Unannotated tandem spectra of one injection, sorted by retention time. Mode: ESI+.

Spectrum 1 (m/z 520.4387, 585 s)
* 517.4000;10
* 517.2538;12
* 507.0836;12
* 503.3763;12
* 499.3898;19
* 498.0038;12
* 461.2609;15
* 461.1545;8
* 405.3356;13
* 371.1466;11
* 348.1697;12
* 335.1485;15
* 297.0898;11
* 269.1262;17
* 266.9861;23
* 239.9452;9
* 237.1371;17
* 233.2183;11
* 233.1196;33
* 214.0706;16
* 213.0768;48
* 197.1359;18
* 197.0985;14
* 178.0570;13
* 177.0514;100
* 177.0089;14
* 163.1089;28
* 98.9850;21

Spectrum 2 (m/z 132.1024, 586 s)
* 132.1039;100
* 86.0926;36

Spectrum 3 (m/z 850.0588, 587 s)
* 850.0565;68
* 809.0178;26
* 808.0051;100
* 771.8085;14
* 693.9692;8
* 691.5964;9
* 675.9868;18
* 675.9283;11
* 663.5041;9
* 619.5670;10
* 543.9296;12
* 500.9925;8
* 461.9814;11
* 460.9842;10
* 454.9493;13
* 439.9910;11
* 424.4309;8
* 372.0740;11
* 358.9466;15
* 340.9167;14
* 319.9246;14
* 318.9311;10
* 299.9215;13
* 292.8993;17
* 279.1693;12
* 256.0036;13
* 212.9158;10
* 121.0977;14

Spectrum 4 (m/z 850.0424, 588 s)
* 819.7203;6
* 809.9942;10
* 809.0242;13
* 807.9999;100
* 807.8736;6
* 676.4031;7
* 675.9736;11
* 655.9836;10
* 587.4689;6
* 579.4850;10
* 523.9156;6
* 520.9489;6
* 461.0012;8
* 451.9481;8
* 440.9601;8
* 431.9507;6
* 430.0920;7
* 411.9363;8
* 357.9642;7
* 355.1939;6
* 288.0032;7
* 283.2101;7
* 269.9402;7
* 237.2222;9
* 226.9202;10
* 188.0880;7
* 181.8623;7
* 139.0816;11

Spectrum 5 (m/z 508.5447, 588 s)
* 508.5443;100
* 506.4379;3
* 491.5233;5
* 488.9835;3
* 447.4045;3
* 424.9030;3
* 399.2187;4
* 377.1837;2
* 312.0934;4
* 310.1788;3
* 299.3054;1
* 288.0305;2
* 282.3136;3
* 282.2758;10
* 267.1624;4
* 265.1841;3
* 257.2713;5
* 256.2563;8
* 255.7987;2
* 255.2749;4
* 254.2463;6
* 245.1317;6
* 245.0790;3
* 210.0224;4
* 197.1321;6
* 142.0415;1
* 99.1199;7
* 97.1015;6

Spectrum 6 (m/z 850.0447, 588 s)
* 850.0397;60
* 809.0283;34
* 808.9920;19
* 807.9946;100
* 807.8745;25
* 807.0297;9
* 695.9703;13
* 693.9885;13
* 675.9711;11
* 675.9347;25
* 643.0286;10
* 608.3962;9
* 543.9666;12
* 441.9868;8
* 403.2734;12
* 359.9197;15
* 348.9733;8
* 330.6974;10
* 329.9915;11
* 329.9561;11
* 319.9194;10
* 301.0562;10
* 300.9279;11
* 297.9349;11
* 279.1507;9
* 270.9175;11
* 248.9164;16
* 236.9687;19

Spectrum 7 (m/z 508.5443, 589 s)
* 508.5430;100
* 465.0399;2
* 448.4239;4
* 447.3545;3
* 422.8930;3
* 411.1844;3
* 359.2977;2
* 359.2210;2
* 349.1398;2
* 340.3317;3
* 312.3225;2
* 299.2848;2
* 295.2116;2
* 284.8709;2
* 284.3032;6
* 284.1418;3
* 258.2582;3
* 256.2614;12
* 254.2804;2
* 254.2518;3
* 251.0976;4
* 243.2486;4
* 235.0253;4
* 226.2119;3
* 219.1137;2
* 183.2028;3
* 127.1532;4
* 113.1363;4

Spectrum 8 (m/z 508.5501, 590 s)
* 508.5434;100
* 474.0537;4
* 466.3853;3
* 447.1907;4
* 415.7950;2
* 360.3022;4
* 285.2885;6
* 265.0984;3
* 256.2617;7
* 256.1924;6
* 254.2293;6
* 253.2598;5
* 239.1365;4
* 237.2421;5
* 229.1142;4
* 221.0904;4
* 211.0034;2
* 209.9054;4
* 101.0553;4

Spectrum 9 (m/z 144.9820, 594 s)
* 144.9808;100
* 123.9471;11
* 121.9658;83
* 103.9551;8
* 98.1125;4
* 86.0622;19

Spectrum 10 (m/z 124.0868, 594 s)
* 124.1581;1
* 124.0877;100
* 123.9668;4
* 123.0916;14
* 123.0503;2

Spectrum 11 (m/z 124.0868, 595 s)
* 124.0874;100
* 97.9494;1

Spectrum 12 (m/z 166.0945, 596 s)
* 166.0977;100
* 149.0730;3
* 148.0873;2
* 126.0680;5
* 124.0880;22
* 124.0682;3
* 124.0536;3
* 120.0735;3

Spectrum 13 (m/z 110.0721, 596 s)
* 110.0717;100
* 109.0778;32

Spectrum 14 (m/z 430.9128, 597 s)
* 371.1504;8
* 362.9702;9
* 362.8740;12
* 317.8063;10
* 252.0058;6
* 241.8998;12
* 227.9642;15
* 226.9505;100
* 216.9230;6
* 182.8938;6
* 158.9713;8

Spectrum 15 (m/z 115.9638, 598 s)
* 115.9630;100
* 110.9573;15
* 109.9527;6
* 104.9418;3
* 98.9548;3
* 86.9392;5

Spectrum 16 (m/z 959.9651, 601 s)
* 959.9726;100
* 957.9950;10
* 821.8702;9
* 741.0048;14
* 739.8618;10
* 715.8969;9
* 677.9667;8
* 638.7642;8
* 628.3516;10
* 618.6732;12
* 545.9553;12
* 461.8161;10
* 444.1803;9
* 397.0334;7
* 316.8139;9
* 312.0760;8
* 311.0464;9
* 292.9496;8
* 275.8760;8
* 266.9066;11
* 266.1375;8
* 231.1115;9
* 214.9226;7
* 199.0323;9
* 197.0055;9
* 165.0596;12
* 156.8916;8
* 142.0564;9

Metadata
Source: Staphylococcus caprae
MS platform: maXis
Medium: Tryptic Soy Broth
Setting: healthy human skin isolate
Material: bacterial culture supernatant extract
Extract: methanol
Title: Staphylococcus healthy skin isolates
